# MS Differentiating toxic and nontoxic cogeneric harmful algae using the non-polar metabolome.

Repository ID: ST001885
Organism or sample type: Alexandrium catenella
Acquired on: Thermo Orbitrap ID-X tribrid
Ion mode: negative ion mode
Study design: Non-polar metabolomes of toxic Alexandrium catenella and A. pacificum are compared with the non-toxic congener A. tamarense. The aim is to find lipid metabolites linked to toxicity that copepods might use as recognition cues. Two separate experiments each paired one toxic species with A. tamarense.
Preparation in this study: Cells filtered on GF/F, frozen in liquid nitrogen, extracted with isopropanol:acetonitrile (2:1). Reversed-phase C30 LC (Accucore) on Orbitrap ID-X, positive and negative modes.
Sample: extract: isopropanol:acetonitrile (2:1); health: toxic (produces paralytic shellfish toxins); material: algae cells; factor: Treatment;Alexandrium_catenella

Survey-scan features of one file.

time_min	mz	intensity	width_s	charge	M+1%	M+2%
1.17	303.160	2.1e5	19	1	25	-
1.17	309.153	2.0e5	18	-	-	-
1.17	491.162	1.9e5	10	-	-	-
1.17	194.082	8.8e4	9	-	-	-
1.18	170.833	4.8e5	7	-	-	-
1.18	499.172	2.8e5	8	-	-	-
1.18	275.166	1.3e5	10	-	-	-
1.18	785.309	9.5e4	9	-	-	-
1.19	305.176	1.6e5	8	1	25	-
1.19	357.207	1.5e5	17	-	-	-
1.21	168.836	3.7e5	16	-	-	-
1.21	786.325	9.3e4	9	-	-	-
1.21	847.292	9.1e4	9	-	-	-
1.22	1097.713	4.0e5	4	1	43	-
1.22	1051.707	1.5e5	6	1	71	35
1.22	709.302	1.5e5	11	1	47	-
1.22	831.312	1.3e5	9	1	51	-
1.22	289.181	9.7e4	10	-	-	-
1.22	383.186	9.2e4	10	-	-	-
1.23	249.150	2.5e5	8	-	-	-
1.23	263.166	1.4e5	15	-	-	-
1.23	590.250	1.1e5	7	-	-	-
1.24	671.328	2.4e5	9	-	-	-
1.25	172.830	3.0e5	10	-	-	-
1.25	699.158	2.7e5	13	-	-	-
1.25	785.321	2.4e5	9	-	-	-
1.25	1115.716	9.9e4	5	-	-	-
1.26	723.375	3.5e5	13	1	46	-
1.26	1067.702	3.5e5	6	-	-	-
1.26	673.344	3.5e5	8	-	-	-
1.26	1391.685	1.2e5	5	1	76	80
1.26	969.489	1.1e5	5	-	-	-
1.27	722.358	2.9e5	9	-	-	-
1.27	1115.705	2.4e5	6	1	78	-
1.27	711.318	2.1e5	8	-	-	-
1.27	787.376	1.4e5	7	1	64	-
1.27	360.275	1.4e5	8	-	-	-
1.27	799.376	9.7e4	11	-	-	-
1.28	299.160	1.2e5	7	-	-	-
1.29	518.968	1.8e5	6	-	-	-
1.29	759.216	9.7e4	12	-	-	-
1.29	174.827	8.7e4	21	-	-	-
1.30	359.222	1.5e5	13	1	27	-
1.30	200.859	1.2e5	9	-	-	-
1.30	551.255	1.1e5	9	-	-	-
1.30	787.325	9.8e4	7	-	-	-
1.30	849.308	9.3e4	8	-	-	-
1.30	939.500	9.0e4	6	-	-	-
1.30	313.239	8.4e4	22	-	-	-
1.31	172.832	1.9e5	9	-	-	-
1.31	504.319	1.2e5	10	-	-	-
1.31	379.195	1.2e5	11	-	-	-
1.31	509.223	9.8e4	10	-	-	-
1.32	174.829	1.6e5	14	-	-	-
1.32	674.347	1.2e5	9	-	-	-
1.33	787.337	3.5e5	8	1	35	-
1.33	971.505	2.5e5	7	1	50	-
1.33	833.328	2.0e5	8	-	-	-
1.33	293.140	1.7e5	9	-	-	-
1.33	712.321	8.5e4	7	-	-	-
1.34	417.228	9.8e4	8	-	-	-
1.34	1038.500	9.3e4	10	-	-	-
1.35	985.517	5.1e5	19	1	51	16
1.35	367.191	4.6e5	9	1	21	-
1.35	775.431	1.7e5	5	1	43	-
1.35	450.240	1.2e5	5	-	-	-
1.35	239.068	1.0e5	9	-	-	-
1.36	1229.633	1.4e5	4	-	-	-
1.36	554.333	1.4e5	9	-	-	-
1.37	365.197	2.1e5	9	-	-	-
1.37	551.153	1.2e5	10	-	-	-
1.37	833.402	1.2e5	8	-	-	-
1.37	893.400	1.1e5	16	-	-	-
1.38	373.202	3.5e5	11	1	32	-
1.38	355.191	1.4e5	9	-	-	-
1.38	528.258	1.5e5	9	-	-	-
1.38	667.264	1.4e5	9	-	-	-
1.38	173.435	1.3e5	17	-	-	-
1.38	1067.572	1.2e5	7	-	-	-
1.38	907.433	9.7e4	17	-	-	-
1.39	652.297	1.0e5	8	-	-	-
1.40	493.227	4.1e5	6	1	30	-
1.40	309.174	2.5e5	2	-	-	-
1.40	435.185	1.0e5	5	-	-	-
1.41	817.386	2.2e5	12	1	54	-
1.42	589.143	2.5e5	9	-	-	-
1.42	553.168	1.9e5	9	1	33	43
1.42	591.140	1.6e5	11	1	30	-
1.42	829.387	1.5e5	9	1	44	-
1.42	891.439	1.4e5	17	-	-	-
1.42	1055.536	1.2e5	6	1	53	-
1.42	610.286	1.2e5	6	-	-	-
1.42	273.187	1.2e5	7	-	-	-
1.42	685.239	9.7e4	8	-	-	-
1.42	543.155	9.5e4	17	-	-	-
1.43	572.271	5.0e5	8	1	29	-
1.43	475.167	2.3e5	9	1	25	66
1.43	381.224	1.4e5	6	-	-	-
1.43	625.274	1.4e5	7	-	-	-
1.43	173.436	1.3e5	8	-	-	-
